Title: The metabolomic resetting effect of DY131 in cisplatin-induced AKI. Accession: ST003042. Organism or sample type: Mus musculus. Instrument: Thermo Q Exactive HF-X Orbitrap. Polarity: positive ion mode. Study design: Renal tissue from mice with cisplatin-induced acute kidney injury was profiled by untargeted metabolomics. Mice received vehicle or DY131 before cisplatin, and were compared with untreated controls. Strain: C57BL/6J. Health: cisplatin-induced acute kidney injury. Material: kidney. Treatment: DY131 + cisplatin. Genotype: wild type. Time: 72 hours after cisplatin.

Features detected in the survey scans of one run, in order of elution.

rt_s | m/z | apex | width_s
333 | 160.9 | 2.1e5 | 3
333 | 153.0 | 9.9e4 | 11
334 | 294.9 | 3.3e5 | 11
334 | 279.0 | 1.3e5 | 11
334 | 218.9 | 2.9e5 | 11
334 | 201.9 | 1.4e5 | 9
334 | 222.8 | 1.2e5 | 6
334 | 376.9 | 1.1e5 | 7
335 | 316.9 | 3.6e5 | 6
335 | 280.9 | 2.6e5 | 6
335 | 378.8 | 2.4e5 | 5
335 | 184.9 | 2.1e5 | 10
335 | 282.9 | 1.4e5 | 5
335 | 804.7 | 1.3e5 | 5
335 | 388.9 | 1.2e5 | 5
335 | 123.9 | 8.7e4 | 8
335 | 82.0 | 7.1e4 | 7
336 | 434.9 | 3.6e5 | 5
336 | 486.8 | 3.6e5 | 6
336 | 392.9 | 3.0e5 | 8
336 | 472.8 | 2.9e5 | 6
336 | 112.9 | 2.5e5 | 8
336 | 768.7 | 1.9e5 | 5
336 | 318.9 | 1.7e5 | 5
336 | 194.9 | 1.6e5 | 7
336 | 488.8 | 1.5e5 | 6
337 | 1020.7 | 3.3e5 | 5
337 | 570.8 | 2.8e5 | 6
337 | 866.7 | 2.5e5 | 5
337 | 584.8 | 2.4e5 | 5
337 | 924.8 | 2.0e5 | 4
337 | 220.9 | 9.4e4 | 7
338 | 806.7 | 1.3e5 | 6
338 | 274.9 | 1.3e5 | 8
338 | 610.8 | 8.4e4 | 6
338 | 150.9 | 7.8e4 | 8
339 | 608.7 | 1.4e5 | 6
340 | 156.0 | 2.5e5 | 5
340 | 140.1 | 1.7e5 | 15
340 | 350.9 | 5.3e4 | 5
341 | 314.8 | 2.5e5 | 5
341 | 119.1 | 1.1e5 | 11
341 | 276.8 | 5.6e4 | 4
341 | 150.1 | 4.0e4 | 28
341 | 197.0 | 2.3e4 | 10
342 | 160.9 | 3.1e5 | 10
342 | 199.0 | 8.2e4 | 28
342 | 279.0 | 7.1e4 | 4
343 | 164.1 | 1.2e5 | 3
343 | 279.1 | 2.7e4 | 6
343 | 225.2 | 2.4e4 | 6
343 | 335.9 | 1.7e4 | 6
344 | 165.1 | 3.6e5 | 29
344 | 162.9 | 3.9e4 | 13
344 | 236.1 | 3.2e4 | 13
345 | 226.2 | 5.5e4 | 7
345 | 159.1 | 4.2e4 | 10
345 | 152.1 | 3.2e4 | 5
346 | 105.1 | 1.9e5 | 15
346 | 155.1 | 6.8e4 | 11
346 | 180.0 | 3.5e4 | 4
346 | 158.1 | 2.7e4 | 16
346 | 115.1 | 2.6e4 | 9
346 | 225.2 | 2.2e4 | 9
346 | 138.1 | 1.5e4 | 6
346 | 194.2 | 3.3e4 | 8
346 | 536.2 | 2.0e4 | 12
347 | 131.1 | 3.6e5 | 5
347 | 127.1 | 3.1e5 | 28
347 | 229.2 | 1.1e5 | 25
347 | 163.1 | 1.4e4 | 6
347 | 369.1 | 1.3e4 | 7
347 | 304.0 | 9.7e3 | 5
348 | 157.1 | 9.2e4 | 24
348 | 197.1 | 8.2e4 | 4
348 | 108.1 | 5.4e4 | 26
348 | 193.0 | 2.3e4 | 13
348 | 290.1 | 1.4e4 | 9
348 | 346.2 | 1.1e4 | 7
349 | 146.1 | 3.4e5 | 9
349 | 217.1 | 2.3e5 | 4
349 | 100.1 | 1.6e5 | 12
349 | 186.1 | 1.6e5 | 4
349 | 268.1 | 1.5e5 | 5
349 | 177.1 | 6.1e4 | 5
349 | 375.1 | 3.0e4 | 6
350 | 166.1 | 6.2e4 | 29
350 | 223.1 | 4.1e4 | 26
351 | 257.1 | 1.2e5 | 7
351 | 139.1 | 6.8e4 | 27
351 | 213.1 | 2.6e4 | 13
351 | 196.0 | 2.2e4 | 23
351 | 179.0 | 2.0e4 | 13
352 | 84.1 | 2.7e5 | 5
352 | 169.3 | 1.5e5 | 5
352 | 159.2 | 1.5e5 | 4
352 | 195.0 | 4.6e4 | 10
352 | 456.1 | 1.9e4 | 5
352 | 107.1 | 1.9e4 | 10
353 | 199.1 | 4.5e4 | 7
353 | 175.0 | 2.8e4 | 11
353 | 79.0 | 1.7e4 | 17
354 | 200.1 | 3.1e5 | 5
354 | 228.1 | 1.9e5 | 5
354 | 117.1 | 1.9e5 | 6
354 | 256.1 | 1.0e5 | 11
354 | 267.1 | 1.0e5 | 4
354 | 113.1 | 6.1e4 | 8
354 | 149.1 | 3.9e4 | 24
354 | 212.2 | 2.7e4 | 14
355 | 168.1 | 1.1e5 | 5
355 | 226.2 | 6.6e4 | 11
355 | 430.1 | 4.8e4 | 7
355 | 75.1 | 1.7e4 | 22
356 | 145.1 | 8.2e4 | 25
356 | 143.1 | 7.6e4 | 12
356 | 207.1 | 6.6e4 | 5
356 | 252.1 | 3.3e4 | 14
356 | 225.2 | 2.6e4 | 5
356 | 270.2 | 1.8e4 | 7
356 | 327.2 | 1.4e4 | 10
357 | 124.1 | 1.4e5 | 13
357 | 97.1 | 1.4e5 | 16
357 | 95.1 | 6.2e4 | 25
357 | 320.2 | 5.6e4 | 7
357 | 322.2 | 1.3e4 | 12
358 | 160.1 | 3.3e5 | 14
359 | 292.2 | 3.0e5 | 6
359 | 141.1 | 1.9e5 | 27
359 | 129.0 | 9.5e4 | 7
359 | 176.1 | 6.6e4 | 4
359 | 231.1 | 1.8e4 | 5
360 | 242.1 | 5.5e4 | 10
360 | 194.1 | 3.8e4 | 14
360 | 228.2 | 1.1e4 | 4
361 | 87.1 | 2.2e5 | 26
361 | 83.1 | 1.7e5 | 29
361 | 200.1 | 1.1e5 | 6
361 | 211.0 | 3.3e4 | 10
362 | 182.0 | 1.2e5 | 24
362 | 262.1 | 5.9e4 | 5
362 | 164.1 | 4.9e4 | 20
362 | 189.1 | 3.8e4 | 6
362 | 191.2 | 1.7e4 | 7
363 | 105.1 | 1.4e5 | 9
363 | 203.1 | 9.5e4 | 8
363 | 344.2 | 5.2e4 | 4
363 | 288.2 | 5.0e4 | 25
363 | 190.1 | 4.6e4 | 6
363 | 233.9 | 3.3e4 | 11
363 | 281.1 | 2.9e4 | 9
363 | 284.1 | 2.0e4 | 5
363 | 172.1 | 1.7e4 | 21
364 | 101.1 | 1.3e5 | 27
364 | 92.0 | 1.1e5 | 3
364 | 236.1 | 8.0e4 | 4
364 | 218.1 | 5.7e4 | 5
364 | 289.2 | 5.4e4 | 6
364 | 337.1 | 4.0e4 | 5
364 | 387.2 | 2.8e4 | 4
364 | 296.1 | 2.0e4 | 7
365 | 128.1 | 2.5e5 | 28
365 | 360.2 | 2.4e5 | 3
365 | 316.2 | 1.0e5 | 4
365 | 98.1 | 6.9e4 | 26
365 | 81.0 | 4.8e4 | 9
365 | 106.1 | 4.2e4 | 22
365 | 348.0 | 1.1e4 | 7
366 | 208.2 | 2.1e5 | 27
366 | 243.1 | 1.6e5 | 5
366 | 215.1 | 1.3e5 | 6
366 | 254.1 | 9.3e4 | 4
366 | 163.1 | 9.3e4 | 3
366 | 346.2 | 8.9e4 | 5
366 | 226.2 | 8.9e4 | 10
366 | 125.1 | 8.5e4 | 28
366 | 256.2 | 8.5e4 | 11
366 | 300.1 | 6.1e4 | 4
366 | 310.1 | 5.7e4 | 26
366 | 241.2 | 5.5e4 | 26
366 | 224.1 | 4.2e4 | 7
366 | 310.2 | 3.2e4 | 12
366 | 238.2 | 1.9e4 | 12
367 | 453.1 | 2.0e5 | 4
367 | 257.1 | 1.7e5 | 3
367 | 161.1 | 1.4e5 | 3
367 | 244.1 | 7.1e4 | 5
367 | 213.1 | 6.4e4 | 13
367 | 359.1 | 5.4e4 | 4
367 | 237.2 | 4.5e4 | 26
368 | 91.1 | 2.9e5 | 4
368 | 291.0 | 2.1e5 | 3
368 | 267.1 | 1.7e5 | 3
368 | 173.1 | 1.4e5 | 8
370 | 175.0 | 1.9e5 | 5
370 | 89.1 | 9.9e4 | 44
371 | 517.0 | 2.3e5 | 4
371 | 96.0 | 9.7e4 | 61
372 | 285.0 | 3.7e5 | 7
372 | 586.9 | 2.6e5 | 4
372 | 541.0 | 2.2e5 | 4
373 | 70.1 | 6.4e4 | 7
374 | 246.0 | 2.5e5 | 4
374 | 446.8 | 2.3e5 | 4
375 | 161.5 | 3.7e5 | 3
376 | 261.1 | 3.7e5 | 3
376 | 94.1 | 6.4e4 | 10
377 | 204.1 | 3.9e5 | 4
377 | 222.1 | 2.4e5 | 44
378 | 165.0 | 2.3e5 | 6
378 | 230.1 | 1.9e5 | 5
378 | 245.1 | 1.2e5 | 6
378 | 97.1 | 1.1e5 | 7
378 | 208.2 | 2.5e5 | 14
378 | 126.1 | 1.0e5 | 20
378 | 382.2 | 3.2e4 | 9
378 | 161.1 | 2.8e4 | 15
379 | 108.1 | 1.7e5 | 8
379 | 256.3 | 6.1e4 | 24
379 | 85.1 | 4.7e4 | 4
379 | 81.0 | 2.4e4 | 15
380 | 175.1 | 3.2e5 | 6
380 | 407.2 | 2.2e5 | 4
380 | 160.1 | 7.1e4 | 10
380 | 237.2 | 5.0e4 | 7
380 | 236.1 | 3.6e4 | 14
380 | 183.1 | 1.9e4 | 13
381 | 362.2 | 3.7e5 | 4
381 | 87.1 | 1.9e5 | 11
381 | 226.2 | 7.9e4 | 7
381 | 332.1 | 6.6e4 | 3
381 | 288.3 | 4.4e4 | 7
381 | 159.1 | 2.7e4 | 16
382 | 83.1 | 3.4e5 | 26
382 | 127.1 | 1.5e5 | 27
382 | 322.1 | 6.6e4 | 16
382 | 274.2 | 4.9e4 | 8
383 | 199.1 | 2.4e5 | 7
383 | 190.1 | 1.7e5 | 6
383 | 197.1 | 1.3e5 | 7
383 | 213.1 | 1.3e5 | 14
383 | 267.1 | 6.4e4 | 5
383 | 289.1 | 4.3e4 | 6
383 | 433.1 | 3.0e4 | 11
383 | 185.0 | 2.2e4 | 8
384 | 156.1 | 2.0e5 | 7
384 | 243.1 | 1.8e5 | 6
384 | 367.1 | 1.8e5 | 5
384 | 176.1 | 1.7e5 | 7
384 | 278.1 | 1.6e5 | 6
384 | 375.1 | 5.7e4 | 23
384 | 430.2 | 5.3e4 | 10
384 | 143.1 | 5.2e4 | 8
384 | 167.0 | 4.2e4 | 15
384 | 227.1 | 3.8e4 | 12
384 | 446.1 | 3.7e4 | 4
384 | 82.0 | 2.6e4 | 7
384 | 291.0 | 2.5e4 | 6
384 | 223.1 | 2.4e4 | 11
384 | 202.1 | 2.1e4 | 8
384 | 151.1 | 1.9e4 | 7
384 | 536.2 | 1.9e4 | 11
384 | 308.2 | 1.5e4 | 5
385 | 112.1 | 1.4e5 | 30
385 | 214.1 | 1.1e5 | 8
385 | 294.1 | 4.8e4 | 7
385 | 239.1 | 3.5e4 | 20
385 | 386.1 | 3.0e4 | 11
386 | 168.1 | 9.9e4 | 7
386 | 119.1 | 8.5e4 | 7
386 | 226.2 | 7.5e4 | 5
386 | 225.2 | 4.8e4 | 12
386 | 201.0 | 3.8e4 | 10
386 | 180.1 | 2.5e4 | 13
386 | 179.1 | 1.9e4 | 8
387 | 72.0 | 3.5e4 | 4
387 | 177.1 | 1.7e4 | 13
388 | 279.1 | 2.2e5 | 5
388 | 276.1 | 1.5e5 | 4
388 | 288.2 | 1.3e5 | 5
388 | 281.0 | 3.1e4 | 8
388 | 224.1 | 3.0e4 | 13
388 | 333.1 | 2.9e4 | 7
389 | 220.1 | 7.8e4 | 4
389 | 273.2 | 3.9e4 | 8
389 | 384.1 | 2.7e4 | 6
390 | 260.1 | 2.6e5 | 7
390 | 165.0 | 2.2e5 | 67
390 | 422.1 | 1.6e5 | 5
390 | 141.1 | 1.6e5 | 19
390 | 188.0 | 1.0e5 | 10
390 | 160.1 | 8.4e4 | 5
390 | 362.2 | 7.4e4 | 4
390 | 158.1 | 5.6e4 | 5
390 | 182.0 | 5.4e4 | 14
390 | 275.1 | 5.0e4 | 5
390 | 358.2 | 2.6e4 | 4
390 | 195.1 | 1.8e4 | 5
391 | 284.1 | 1.3e5 | 4
391 | 206.1 | 1.3e5 | 8
391 | 226.2 | 1.1e5 | 6
391 | 157.1 | 9.7e4 | 22
391 | 204.1 | 7.8e4 | 6
391 | 288.2 | 6.3e4 | 11
391 | 268.1 | 5.9e4 | 6
391 | 237.2 | 5.6e4 | 14
391 | 138.1 | 4.0e4 | 17
391 | 189.1 | 2.9e4 | 8
391 | 252.2 | 2.8e4 | 7
391 | 298.1 | 1.9e4 | 12
393 | 302.2 | 1.2e5 | 4
394 | 208.2 | 2.4e5 | 6
394 | 216.1 | 1.2e5 | 4
394 | 310.1 | 9.3e4 | 5
394 | 231.2 | 3.1e5 | 4
394 | 187.0 | 1.3e5 | 7
394 | 152.0 | 1.2e5 | 10
394 | 280.1 | 1.2e5 | 7
394 | 527.1 | 1.0e5 | 4
394 | 274.1 | 9.5e4 | 6
394 | 304.1 | 7.4e4 | 5
394 | 332.1 | 6.7e4 | 5
394 | 337.1 | 6.3e4 | 7
394 | 353.1 | 5.3e4 | 5
394 | 277.1 | 3.0e4 | 13
395 | 214.1 | 3.1e5 | 11
395 | 203.1 | 2.9e5 | 6
395 | 220.1 | 2.7e5 | 5
395 | 151.0 | 2.3e5 | 7
395 | 359.1 | 1.7e5 | 16
395 | 146.6 | 1.5e5 | 4
395 | 145.1 | 1.2e5 | 5
395 | 207.0 | 1.2e5 | 6
395 | 331.1 | 1.0e5 | 7
395 | 267.1 | 5.1e4 | 10
395 | 78.8 | 2.3e4 | 7
396 | 236.1 | 2.1e5 | 5
396 | 113.1 | 7.0e4 | 13
396 | 178.1 | 6.4e4 | 12
397 | 358.2 | 1.7e5 | 5
397 | 243.0 | 9.0e4 | 3
398 | 262.1 | 1.7e5 | 8
398 | 234.1 | 1.2e5 | 3
398 | 109.1 | 5.1e4 | 28
399 | 212.1 | 2.0e5 | 5
399 | 88.0 | 1.3e5 | 7
399 | 270.1 | 1.1e5 | 7
399 | 140.1 | 6.3e4 | 26
399 | 237.2 | 5.1e4 | 6
400 | 247.1 | 2.4e5 | 4
400 | 155.0 | 2.2e5 | 6
400 | 156.1 | 1.4e5 | 8
400 | 225.2 | 8.4e4 | 15
400 | 194.2 | 7.3e4 | 25
400 | 307.0 | 6.9e4 | 10
400 | 365.1 | 5.3e4 | 4
400 | 98.1 | 5.0e4 | 27
401 | 302.2 | 3.7e5 | 4
401 | 175.1 | 2.4e5 | 5
401 | 346.2 | 1.6e5 | 4
401 | 213.1 | 1.4e5 | 13
401 | 216.1 | 1.1e5 | 4
401 | 137.1 | 9.5e4 | 6
401 | 200.1 | 8.6e4 | 4
401 | 252.2 | 3.4e4 | 5
402 | 153.1 | 9.7e4 | 9
403 | 186.1 | 2.7e5 | 3
403 | 190.1 | 2.5e5 | 6
405 | 140.0 | 2.0e5 | 6
405 | 139.1 | 1.1e5 | 15
406 | 99.0 | 3.2e5 | 5
407 | 284.1 | 3.8e5 | 7
407 | 86.1 | 3.0e5 | 5
407 | 405.6 | 1.1e5 | 5
408 | 233.1 | 2.3e5 | 4
409 | 208.2 | 3.1e5 | 25
410 | 332.1 | 2.3e5 | 4
410 | 348.2 | 2.0e5 | 5
410 | 129.1 | 8.8e4 | 9
411 | 371.1 | 3.9e5 | 5
411 | 365.1 | 3.6e5 | 3
411 | 84.0 | 3.5e5 | 4
411 | 155.1 | 3.5e5 | 5
411 | 212.1 | 2.3e5 | 4
411 | 416.2 | 2.1e5 | 4
411 | 91.1 | 1.8e5 | 7
412 | 270.1 | 3.6e5 | 5
412 | 190.1 | 2.8e5 | 5
412 | 175.1 | 2.0e5 | 4
412 | 235.1 | 1.1e5 | 5
412 | 406.1 | 9.0e4 | 4
412 | 153.1 | 8.9e4 | 5
413 | 113.1 | 1.3e5 | 5
413 | 286.1 | 1.2e5 | 5
413 | 269.0 | 1.0e5 | 6
413 | 200.1 | 5.6e4 | 5
413 | 74.1 | 4.2e4 | 6
414 | 254.0 | 2.8e5 | 5
414 | 99.0 | 2.4e5 | 5
414 | 173.0 | 2.3e5 | 4
